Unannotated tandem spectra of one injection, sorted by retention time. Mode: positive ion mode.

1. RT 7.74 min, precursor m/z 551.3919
93.9484	6%
211.0934	7%
267.1150	7%
341.3030	12%
416.2780	8%
538.4334	6%
548.3697	9%
549.3729	37%
549.4745	7%
551.3914	100%

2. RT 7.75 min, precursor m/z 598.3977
409.3506	5%
427.3561	4%
507.5492	5%
523.3571	5%
533.3813	6%
543.3495	4%
595.4130	10%
596.3748	5%
596.4252	10%
598.3991	100%

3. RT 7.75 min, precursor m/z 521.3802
169.0202	5%
209.1156	14%
238.1494	5%
265.1410	9%
417.2886	6%
423.1381	6%
518.3379	5%
518.3990	7%
519.3650	27%
521.3797	100%

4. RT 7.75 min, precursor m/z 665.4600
211.0925	18%
212.0952	15%
367.2200	17%
407.2372	26%
410.2624	17%
477.3549	21%
505.3531	22%
662.4246	37%
663.4677	75%
665.4574	100%

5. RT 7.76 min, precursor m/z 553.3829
211.0973	1%
551.3912	4%
553.3827	100%

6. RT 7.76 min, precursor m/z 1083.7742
331.2025	1%
455.2412	1%
495.3513	1%
577.4111	1%
587.4048	1%
589.4215	1%
620.4467	1%
1081.6682	2%
1081.7496	1%
1083.7732	100%

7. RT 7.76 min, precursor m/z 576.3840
191.0235	3%
251.1748	3%
317.1724	6%
319.1525	7%
321.1668	4%
508.3651	3%
573.4003	14%
574.3859	10%
574.4221	6%
576.3839	100%

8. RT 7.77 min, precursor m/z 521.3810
109.1038	13%
209.1155	20%
265.1799	14%
313.2711	24%
313.3091	12%
501.7733	12%
518.3864	15%
519.2824	11%
519.3660	65%
521.3780	100%

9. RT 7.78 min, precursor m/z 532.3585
166.0860	1%
249.1127	1%
251.0647	1%
251.1232	3%
275.1303	1%
277.1391	2%
340.2753	1%
529.3770	2%
530.4100	2%
532.3592	100%

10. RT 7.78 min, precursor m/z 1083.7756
277.0699	1%
443.3065	1%
455.2391	1%
589.3995	1%
605.4019	1%
615.4132	1%
631.4772	1%
1081.6934	1%
1081.7567	2%
1083.7751	100%

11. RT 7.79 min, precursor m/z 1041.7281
235.1326	3%
505.3503	3%
507.3738	4%
533.3723	3%
549.3965	3%
575.3875	3%
579.4235	5%
589.4188	4%
1039.6846	3%
1041.7266	100%

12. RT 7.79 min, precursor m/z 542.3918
173.1526	50%
209.1151	28%
311.2197	47%
317.1764	55%
371.2459	33%
429.2791	29%
510.3416	86%
510.8475	34%
539.3912	100%
540.3898	48%

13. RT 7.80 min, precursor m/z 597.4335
97.1048	10%
108.0760	10%
230.2105	13%
291.1600	10%
317.1801	10%
459.3637	11%
553.3759	10%
594.4333	12%
595.4225	31%
597.4322	100%

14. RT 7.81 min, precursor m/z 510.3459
235.2402	1%
246.9978	1%
425.9946	1%
443.3153	1%
467.3484	5%
468.3459	2%
507.3670	6%
508.3690	2%
508.4028	2%
510.3456	100%

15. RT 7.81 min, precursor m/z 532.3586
249.1599	2%
277.1399	5%
279.1580	3%
301.1765	2%
515.4111	3%
529.3859	6%
529.4373	2%
530.3832	3%
530.4117	7%
532.3582	100%

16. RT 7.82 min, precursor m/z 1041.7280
317.1692	29%
429.2975	12%
573.3954	19%
575.3938	24%
575.4516	10%
577.4098	12%
1038.6906	11%
1039.7015	16%
1039.7179	23%
1041.7272	100%

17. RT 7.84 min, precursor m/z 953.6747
233.1146	22%
234.1172	3%
421.3265	3%
422.3312	2%
489.3543	21%
490.3564	4%
491.3658	2%
573.3552	2%
950.6259	2%
953.6747	100%

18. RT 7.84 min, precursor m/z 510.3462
135.1198	5%
429.3032	6%
443.3050	9%
467.3476	17%
468.3486	6%
507.3682	7%
507.3865	6%
508.3658	8%
508.6078	4%
510.3452	100%

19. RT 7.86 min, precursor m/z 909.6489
251.1340	1%
409.2405	1%
445.3176	1%
447.3516	1%
477.3528	2%
489.3599	3%
906.6644	1%
907.5961	2%
907.6383	3%
909.6482	100%

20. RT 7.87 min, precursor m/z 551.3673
147.0379	26%
159.0806	27%
163.1139	26%
185.1017	25%
243.1408	26%
248.1366	33%
378.2321	31%
433.3936	27%
531.3603	43%
549.3829	100%

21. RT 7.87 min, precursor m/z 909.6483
259.2053	2%
503.3605	2%
517.2952	2%
611.3992	2%
733.5088	2%
905.6218	2%
906.6257	2%
907.6084	3%
907.8141	2%
909.6475	100%

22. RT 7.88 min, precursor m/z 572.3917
174.1336	18%
175.1118	22%
202.1216	23%
248.1268	35%
317.1729	23%
348.1342	16%
460.2699	23%
512.3746	33%
569.4396	17%
572.3975	100%

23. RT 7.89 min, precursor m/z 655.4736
246.1515	6%
267.1506	4%
317.1652	6%
359.2244	5%
401.2397	5%
601.4655	11%
652.4714	6%
653.4485	8%
653.4644	8%
655.4750	100%

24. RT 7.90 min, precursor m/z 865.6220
349.1618	1%
353.1602	1%
375.2136	1%
607.3167	1%
710.0402	1%
804.5473	1%
861.5984	1%
862.5867	2%
863.5922	2%
865.6220	100%

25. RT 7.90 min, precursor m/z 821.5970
119.0899	1%
146.9872	1%
488.4201	1%
503.4007	1%
551.3652	1%
565.3728	1%
817.5763	2%
819.5439	3%
819.5950	3%
821.5952	100%

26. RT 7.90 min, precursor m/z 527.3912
102.0675	3%
214.8701	3%
275.1182	3%
277.1802	4%
426.7253	3%
441.3574	4%
469.3818	7%
470.3853	5%
525.4097	4%
527.3914	100%

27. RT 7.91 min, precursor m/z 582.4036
287.2001	1%
491.3381	1%
515.3779	1%
517.3933	1%
574.2962	1%
579.4201	6%
580.0246	1%
580.0734	1%
580.4197	3%
582.4044	100%

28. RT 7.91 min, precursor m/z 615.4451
261.1443	15%
333.1670	34%
361.1999	22%
557.4370	19%
582.4010	21%
582.9018	14%
611.4433	17%
612.4529	92%
613.4467	50%
615.4407	100%

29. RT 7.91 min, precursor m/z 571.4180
173.1731	7%
207.1005	6%
259.1316	6%
266.1403	9%
315.1605	8%
317.1711	11%
513.4066	30%
514.4117	20%
569.3890	12%
571.4156	100%

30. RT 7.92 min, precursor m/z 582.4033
109.0976	1%
194.9473	1%
233.1143	1%
422.5129	1%
515.3297	1%
517.3878	1%
525.3362	1%
579.4215	3%
580.4299	2%
582.4047	100%

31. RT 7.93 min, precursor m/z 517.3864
261.1467	100%
262.1503	19%
263.1540	4%
515.3591	5%
517.3886	32%

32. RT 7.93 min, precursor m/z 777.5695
335.1871	1%
337.0979	1%
483.2710	1%
503.2880	1%
519.2866	2%
520.2983	1%
773.5117	1%
774.5216	1%
775.5291	5%
777.5700	100%

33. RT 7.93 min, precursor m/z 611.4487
243.1315	7%
261.1439	10%
341.2101	10%
357.2266	6%
381.1865	7%
608.3734	9%
608.7432	9%
609.4319	16%
609.6076	7%
611.4484	100%

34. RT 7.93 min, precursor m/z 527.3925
97.0685	11%
125.1015	10%
190.1324	10%
252.8671	11%
459.3679	12%
469.3919	20%
524.4026	15%
525.3641	18%
525.4087	11%
527.3911	100%

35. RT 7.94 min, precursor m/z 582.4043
579.4240	1%
580.4207	1%
582.4040	100%

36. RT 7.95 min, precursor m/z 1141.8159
301.1041	1%
311.2291	1%
353.2016	1%
435.2877	1%
550.3069	1%
616.4296	1%
705.4593	1%
1138.6282	1%
1139.7599	2%
1141.8160	100%

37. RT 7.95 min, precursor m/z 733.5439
267.1541	1%
379.2401	1%
401.2348	1%
404.2475	1%
449.2172	1%
621.5624	1%
730.2277	1%
730.4727	1%
731.5131	2%
733.5446	100%

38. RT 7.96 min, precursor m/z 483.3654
145.1655	10%
217.1264	10%
225.0533	9%
239.1327	10%
315.2377	9%
330.1759	9%
441.3361	12%
480.3669	12%
481.3756	17%
483.3644	100%

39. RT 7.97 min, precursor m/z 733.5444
433.2445	1%
449.2212	1%
617.4456	1%
671.4526	1%
699.9451	1%
705.4959	1%
729.4915	1%
729.5695	1%
731.5018	2%
733.5428	100%

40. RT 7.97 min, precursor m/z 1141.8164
333.1628	1%
361.1952	1%
575.4227	1%
589.4081	1%
605.3190	1%
615.4297	1%
882.5583	1%
1138.7771	1%
1139.7898	3%
1141.8173	100%

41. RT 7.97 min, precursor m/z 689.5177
307.1519	1%
415.2793	1%
431.2823	1%
433.2212	2%
435.2392	1%
632.4484	1%
660.5015	1%
685.9738	1%
687.4983	4%
689.5176	100%

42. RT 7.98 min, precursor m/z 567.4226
226.9500	19%
308.1902	31%
313.2227	14%
315.1573	16%
371.2508	11%
405.3436	11%
485.3506	12%
564.4166	11%
565.4228	21%
567.4185	100%

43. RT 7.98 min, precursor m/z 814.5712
265.9592	3%
448.2986	3%
501.3460	3%
689.4886	3%
722.0234	4%
810.5967	3%
811.5506	7%
812.5806	9%
812.8580	3%
814.5674	100%

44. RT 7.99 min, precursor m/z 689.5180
208.1033	1%
267.1176	1%
306.1490	1%
361.2347	1%
362.2347	1%
433.2239	1%
671.4530	1%
686.4811	1%
687.5004	2%
689.5166	100%

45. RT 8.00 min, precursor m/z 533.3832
135.1267	4%
249.1203	3%
279.1648	6%
283.1269	3%
349.2325	4%
358.4115	3%
407.9300	3%
479.2739	3%
531.3789	10%
533.3831	100%

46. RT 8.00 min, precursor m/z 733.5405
377.2303	9%
458.1284	7%
477.3585	7%
663.4650	10%
729.5126	15%
730.5133	17%
730.6514	7%
731.4988	14%
731.5351	36%
733.5394	100%

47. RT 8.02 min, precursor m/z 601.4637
121.0981	1%
261.1592	1%
285.2049	1%
345.2052	3%
345.2524	1%
346.2043	2%
412.3776	1%
533.3885	1%
599.4391	4%
601.4633	100%

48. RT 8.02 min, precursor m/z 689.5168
249.1587	4%
362.2431	4%
431.2455	5%
433.2192	10%
435.2341	6%
685.4885	6%
686.4244	4%
686.4946	10%
687.4827	13%
689.5154	100%

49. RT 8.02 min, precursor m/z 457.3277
66.0301	15%
121.0675	13%
201.0888	55%
253.2496	16%
256.0293	14%
378.9862	13%
417.2927	14%
454.3605	13%
455.3646	32%
457.3265	100%

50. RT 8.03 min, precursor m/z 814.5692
226.9483	2%
385.1883	2%
429.2951	2%
506.2822	2%
533.3844	2%
811.5352	4%
811.5737	3%
811.5912	3%
812.5720	6%
814.5697	100%

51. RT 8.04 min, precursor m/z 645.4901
347.2224	2%
348.2105	2%
391.2094	3%
443.3112	3%
493.3050	2%
587.3941	2%
641.4672	2%
642.4563	17%
643.4590	7%
645.4883	100%

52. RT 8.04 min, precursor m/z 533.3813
249.1110	3%
275.1259	3%
337.1996	3%
429.2915	2%
449.2868	13%
449.3445	2%
452.7802	2%
530.3940	2%
531.3962	5%
533.3806	100%

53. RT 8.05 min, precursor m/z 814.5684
533.3843	4%
538.3497	3%
581.4139	3%
723.4973	3%
749.5627	3%
786.5209	2%
811.5445	5%
812.5551	5%
812.6376	3%
814.5681	100%

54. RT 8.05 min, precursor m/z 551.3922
168.0480	8%
169.0488	11%
239.1213	14%
245.2283	7%
295.1501	10%
306.2109	8%
548.4079	13%
549.3386	9%
549.4062	32%
551.3894	100%

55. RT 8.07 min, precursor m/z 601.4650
345.2022	12%
345.2485	3%
346.1987	3%
491.7739	2%
533.3726	4%
534.3849	3%
567.3885	3%
598.4371	6%
599.4414	31%
601.4633	100%

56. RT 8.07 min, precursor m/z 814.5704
347.1984	2%
365.1413	2%
503.4089	2%
800.3865	2%
810.5963	2%
811.5590	2%
812.5507	6%
812.6015	2%
813.0370	2%
814.5693	100%

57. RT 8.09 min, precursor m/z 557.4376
179.1467	2%
188.0704	2%
273.1841	2%
299.1583	5%
301.1339	3%
303.1949	2%
494.1495	2%
501.3976	3%
555.4144	8%
557.4380	100%

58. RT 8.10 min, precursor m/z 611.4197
287.1545	2%
359.2230	2%
607.9437	2%
608.4474	5%
608.7550	4%
609.0845	7%
609.4183	10%
609.4642	3%
609.7541	2%
611.4236	100%

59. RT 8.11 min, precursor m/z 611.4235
197.0730	1%
250.2773	1%
359.1856	1%
359.2244	1%
608.4467	2%
608.7471	3%
609.0854	2%
609.4238	3%
609.7510	1%
611.4248	100%

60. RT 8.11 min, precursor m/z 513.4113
101.0593	6%
105.0746	6%
123.0800	6%
133.1000	7%
255.1545	7%
261.1544	6%
273.1840	7%
352.8983	6%
511.3896	41%
513.4132	100%

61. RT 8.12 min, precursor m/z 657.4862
361.2409	9%
399.2115	11%
401.2281	34%
402.2301	9%
403.2464	29%
429.2784	15%
654.4403	11%
654.4788	11%
655.4692	22%
657.4902	100%

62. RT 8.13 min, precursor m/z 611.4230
359.1849	1%
608.4420	1%
608.7478	1%
609.0876	2%
609.4235	1%
611.4230	100%

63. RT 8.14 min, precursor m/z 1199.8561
59.0472	2%
226.9518	3%
277.1022	2%
346.2021	2%
413.1548	2%
548.2127	3%
689.4442	2%
705.3937	2%
1197.8145	4%
1199.8555	100%

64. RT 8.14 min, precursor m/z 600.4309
173.1522	35%
231.1940	77%
311.2169	49%
317.1718	46%
345.2012	56%
597.3871	40%
597.4484	69%
598.2512	37%
598.4553	44%
600.4345	100%

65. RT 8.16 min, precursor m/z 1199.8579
158.9777	2%
177.0952	2%
188.1468	2%
298.2500	2%
423.2691	2%
425.1901	2%
1057.1891	2%
1197.0061	2%
1197.8376	6%
1199.8583	100%

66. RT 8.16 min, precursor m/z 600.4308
173.1535	62%
226.9500	21%
231.1937	31%
233.1775	23%
345.2055	100%
346.2050	25%
387.2729	29%
561.4081	23%
597.4269	53%
598.4329	37%

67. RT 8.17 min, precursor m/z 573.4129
317.1738	100%
318.1756	21%
571.3903	6%
571.4471	5%
573.4105	23%

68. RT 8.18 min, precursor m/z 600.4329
173.1531	52%
214.1526	27%
317.1722	38%
345.2029	100%
346.2116	32%
427.2898	22%
597.4163	28%
597.4520	20%
598.4365	20%
600.4406	40%

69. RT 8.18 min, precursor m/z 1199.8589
319.2148	2%
577.3893	2%
671.3904	2%
694.4996	2%
760.4614	2%
1186.0919	2%
1197.7611	2%
1197.8259	5%
1197.8755	2%
1199.8615	100%

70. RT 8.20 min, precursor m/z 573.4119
317.1725	100%
318.1741	20%
319.1863	6%
571.4538	5%
573.4108	20%

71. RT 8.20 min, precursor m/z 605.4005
133.0645	25%
151.0707	31%
207.0607	35%
333.1660	21%
347.2216	37%
470.3372	20%
493.2798	33%
545.3751	41%
603.4276	100%
605.4045	83%

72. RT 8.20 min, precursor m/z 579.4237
207.1031	22%
245.1383	19%
278.2491	21%
307.1910	20%
315.1795	20%
319.1915	25%
320.1988	22%
570.0255	20%
576.4393	50%
577.4129	100%

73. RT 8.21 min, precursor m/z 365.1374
140.9602	7%
158.9605	9%
214.0341	7%
244.1151	6%
304.1582	6%
308.1421	7%
326.0762	7%
362.3100	8%
363.2117	7%
365.1346	100%

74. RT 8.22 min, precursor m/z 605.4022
161.0604	55%
179.0714	29%
207.0679	45%
225.0791	46%
347.2147	42%
433.2604	22%
493.2773	31%
545.3800	39%
603.4286	84%
605.4075	100%

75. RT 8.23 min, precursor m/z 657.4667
315.1458	16%
317.1720	17%
399.2191	33%
401.2322	99%
402.2363	36%
403.2278	17%
654.4446	19%
654.5032	23%
655.4739	37%
657.4753	100%

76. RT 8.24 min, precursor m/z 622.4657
156.0836	13%
235.1270	10%
335.1861	17%
343.2268	13%
363.2177	15%
535.3876	10%
618.4716	11%
619.4443	31%
620.4573	38%
622.4619	100%

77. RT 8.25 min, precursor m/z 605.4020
207.0669	28%
219.0549	53%
225.0763	34%
281.1425	44%
347.2090	31%
433.2510	38%
545.3741	29%
602.4438	30%
603.4218	100%
605.4060	98%

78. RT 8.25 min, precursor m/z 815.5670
223.0913	3%
295.2217	5%
443.3115	3%
573.4097	6%
575.3783	4%
575.4322	4%
811.5597	5%
812.5645	5%
813.5670	10%
815.5665	100%

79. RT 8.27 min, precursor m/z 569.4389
133.1068	5%
167.1089	7%
313.1983	6%
315.1580	16%
315.1989	6%
316.1608	12%
317.1713	93%
566.4313	7%
567.4193	28%
569.4371	100%

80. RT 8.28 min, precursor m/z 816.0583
263.1353	6%
319.1433	6%
365.1406	7%
486.2787	6%
639.1998	5%
647.4401	6%
810.5732	6%
813.5354	13%
813.5792	20%
816.0651	100%

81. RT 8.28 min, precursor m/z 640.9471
191.0256	7%
383.2232	8%
575.3652	35%
576.3734	14%
611.4158	6%
637.4548	12%
637.5580	8%
638.4584	16%
638.9352	6%
640.9441	100%

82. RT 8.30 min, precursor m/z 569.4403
189.1631	5%
226.9488	6%
313.2018	9%
314.2089	5%
315.1575	7%
317.1714	34%
343.2236	5%
566.4141	6%
567.4162	13%
569.4390	100%

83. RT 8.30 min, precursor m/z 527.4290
93.0678	7%
184.8898	10%
200.1234	7%
255.1776	8%
261.1363	6%
451.3692	7%
454.6621	7%
458.3074	6%
525.4111	21%
527.4276	100%

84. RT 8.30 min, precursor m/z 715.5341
277.1415	7%
331.1486	6%
345.1711	9%
401.2290	8%
402.2325	6%
432.2833	9%
461.2525	12%
503.3519	6%
713.5122	22%
715.5332	100%

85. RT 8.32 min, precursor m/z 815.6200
284.3098	42%
485.2773	95%
487.2944	53%
561.4229	59%
713.7928	45%
729.5518	46%
805.0374	46%
812.5470	50%
812.6072	66%
813.5532	100%

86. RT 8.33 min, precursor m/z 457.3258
181.1329	11%
191.0229	16%
201.1235	13%
240.9601	11%
248.1374	12%
252.8833	11%
278.9437	13%
329.1726	11%
351.2204	11%
457.3223	100%

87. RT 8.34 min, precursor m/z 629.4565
173.1555	62%
185.1363	33%
214.1503	26%
311.2191	27%
359.2250	23%
427.3030	42%
457.3387	24%
626.4396	30%
627.4761	100%
629.4510	73%

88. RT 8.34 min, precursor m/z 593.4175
125.0581	17%
211.0912	33%
307.1797	29%
313.1878	21%
341.2149	19%
457.3261	20%
590.4486	28%
591.4359	38%
591.4424	69%
593.4174	100%

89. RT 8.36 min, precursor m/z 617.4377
333.1681	19%
334.1717	9%
335.1832	9%
361.2049	12%
577.3434	7%
579.3407	7%
613.4497	8%
615.4351	19%
615.4566	23%
617.4391	100%

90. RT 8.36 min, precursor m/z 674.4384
417.2257	18%
537.3953	7%
640.4448	100%
640.9481	56%
641.4473	40%
641.9488	14%
642.4310	6%
671.4454	11%
671.5031	48%
672.5043	14%

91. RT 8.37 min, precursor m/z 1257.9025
205.7747	7%
207.1262	8%
226.9487	11%
265.9559	10%
427.2060	7%
521.3510	8%
711.3602	7%
942.2261	7%
1253.9047	8%
1257.9026	100%

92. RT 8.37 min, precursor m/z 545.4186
117.1009	11%
234.1890	9%
261.1443	23%
262.1531	10%
291.1930	11%
315.1930	12%
458.3369	9%
488.4112	10%
543.4021	36%
545.4127	100%

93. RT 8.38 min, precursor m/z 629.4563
115.1096	20%
173.1548	57%
231.1979	25%
345.2040	20%
371.2421	25%
427.2998	18%
625.9182	21%
626.4291	41%
626.9395	19%
627.4808	100%

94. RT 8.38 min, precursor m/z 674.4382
317.1715	8%
319.1883	7%
417.2254	20%
418.2246	6%
640.4453	100%
640.9470	73%
641.4487	33%
641.9470	18%
671.5038	62%
672.5070	36%

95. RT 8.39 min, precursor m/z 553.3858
233.2254	10%
242.2052	10%
269.1370	11%
293.0666	11%
301.1771	33%
550.4178	10%
550.4689	13%
551.4238	29%
551.7097	10%
553.3857	100%

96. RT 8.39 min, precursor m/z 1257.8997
145.0887	9%
164.9220	7%
226.9507	8%
277.1856	7%
657.0052	7%
705.9976	7%
739.5208	8%
934.6602	7%
1255.8715	10%
1257.8960	100%

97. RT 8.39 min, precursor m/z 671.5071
315.1526	16%
399.2165	11%
417.2259	42%
418.2274	15%
419.2465	11%
640.4454	72%
640.9482	57%
641.4486	13%
669.4893	24%
671.5026	100%

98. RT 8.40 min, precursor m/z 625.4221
115.1155	13%
173.1529	21%
185.1378	20%
214.1574	12%
289.2437	11%
373.1941	13%
590.4080	13%
622.4649	17%
623.4799	36%
625.4233	100%

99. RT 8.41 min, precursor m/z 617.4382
178.0864	4%
331.1474	6%
333.1687	8%
359.1848	5%
485.3553	5%
485.3843	5%
614.4431	5%
615.4205	8%
615.4592	10%
617.4374	100%

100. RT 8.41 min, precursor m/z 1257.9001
226.9563	7%
335.2791	9%
371.0420	9%
557.3024	9%
693.5147	8%
741.4523	7%
779.5015	8%
780.5401	7%
1213.5822	8%
1257.8969	100%

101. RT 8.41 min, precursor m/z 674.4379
317.1685	12%
361.2359	11%
417.2242	63%
418.2247	30%
640.4410	100%
640.9463	62%
641.4495	35%
641.9503	14%
671.5094	61%
672.5062	63%

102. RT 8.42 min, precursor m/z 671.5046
361.2335	10%
415.2049	20%
417.2245	68%
418.2226	15%
640.4432	100%
640.9377	45%
641.4498	39%
669.4997	16%
669.9607	11%
671.5058	75%

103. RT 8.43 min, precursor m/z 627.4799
173.1521	13%
347.2247	10%
362.2199	11%
371.2444	13%
602.4136	12%
602.9209	14%
603.4041	14%
625.4189	85%
625.9217	25%
627.4807	100%

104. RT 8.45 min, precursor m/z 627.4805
332.2153	4%
345.2039	9%
346.2040	5%
369.2119	6%
371.2421	13%
372.2461	5%
375.2097	6%
625.4564	19%
625.9208	5%
627.4802	100%

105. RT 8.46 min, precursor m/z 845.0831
307.1552	11%
588.3595	11%
657.4435	13%
659.4796	10%
841.5607	27%
841.6792	10%
842.5779	18%
842.6319	21%
843.0738	23%
845.0849	100%

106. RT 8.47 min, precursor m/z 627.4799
345.2035	8%
371.2420	7%
372.2392	5%
375.2143	7%
602.9235	4%
625.4360	7%
625.4578	7%
625.4792	11%
625.9277	4%
627.4802	100%

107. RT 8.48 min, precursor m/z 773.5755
226.9532	20%
331.1902	10%
486.2970	12%
517.2866	14%
545.3726	12%
770.5570	10%
771.4940	20%
771.5488	30%
771.6046	11%
773.5735	100%

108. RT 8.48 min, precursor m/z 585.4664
149.0969	7%
181.0853	7%
197.1188	7%
301.1927	7%
303.1581	7%
313.1874	10%
317.1720	43%
318.1715	11%
583.4538	51%
585.4648	100%

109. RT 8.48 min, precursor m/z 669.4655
226.9495	5%
361.2349	7%
415.1972	7%
415.3112	7%
417.2256	16%
457.3256	5%
665.5421	6%
666.5005	7%
667.5115	13%
669.4678	100%

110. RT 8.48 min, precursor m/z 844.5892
202.0688	5%
265.9617	10%
332.2201	5%
533.2870	5%
840.6887	5%
841.5995	14%
841.6548	6%
842.5356	6%
842.5891	14%
844.5835	100%

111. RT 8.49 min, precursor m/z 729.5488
259.1635	11%
387.2076	13%
431.2780	11%
446.2601	11%
447.2691	14%
471.3269	11%
726.4951	14%
726.5399	11%
727.5288	39%
729.5448	100%

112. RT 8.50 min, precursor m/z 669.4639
226.9533	4%
361.2320	4%
403.2473	3%
417.2213	15%
640.4443	4%
647.4398	4%
666.4918	5%
667.1445	4%
667.4995	9%
669.4639	100%

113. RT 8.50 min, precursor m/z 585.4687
165.0901	5%
255.1546	7%
263.1736	5%
301.1424	6%
317.1711	30%
317.2146	6%
331.2271	5%
582.4188	6%
583.4515	24%
585.4692	100%

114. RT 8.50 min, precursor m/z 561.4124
203.1809	5%
251.1302	5%
275.1326	9%
277.1366	7%
305.1693	5%
320.1848	5%
460.3682	5%
559.4115	16%
559.5226	9%
561.4092	100%

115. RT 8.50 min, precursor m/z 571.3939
262.1544	24%
288.2686	15%
315.1556	100%
316.1578	24%
317.1693	42%
319.1777	21%
377.6511	14%
569.4315	15%
569.7445	15%
571.3951	49%

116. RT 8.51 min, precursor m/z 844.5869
226.9489	7%
337.1671	6%
362.9169	8%
473.2448	6%
840.6391	7%
841.5639	15%
841.5746	18%
842.5728	29%
842.7725	6%
844.5873	100%

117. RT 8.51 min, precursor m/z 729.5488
165.0953	10%
385.2477	9%
403.2411	15%
447.2707	10%
476.3042	14%
477.3044	12%
725.4891	9%
726.5294	9%
727.5394	27%
729.5443	100%

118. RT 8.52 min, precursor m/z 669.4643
226.9475	1%
361.2393	1%
417.2285	2%
599.4540	1%
647.7949	1%
665.9641	1%
666.4694	3%
666.7833	1%
667.4814	3%
669.4658	100%

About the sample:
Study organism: Homo sapiens
Instrument: maXis
Preparation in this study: Swabs of laptop surface extracted and analysed by LC-MS/MS on a Bruker maXis instrument.
Study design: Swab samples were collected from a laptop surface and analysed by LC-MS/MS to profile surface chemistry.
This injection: material: laptop surface swab; setting: laptop surface
Data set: laptop v3
Accession: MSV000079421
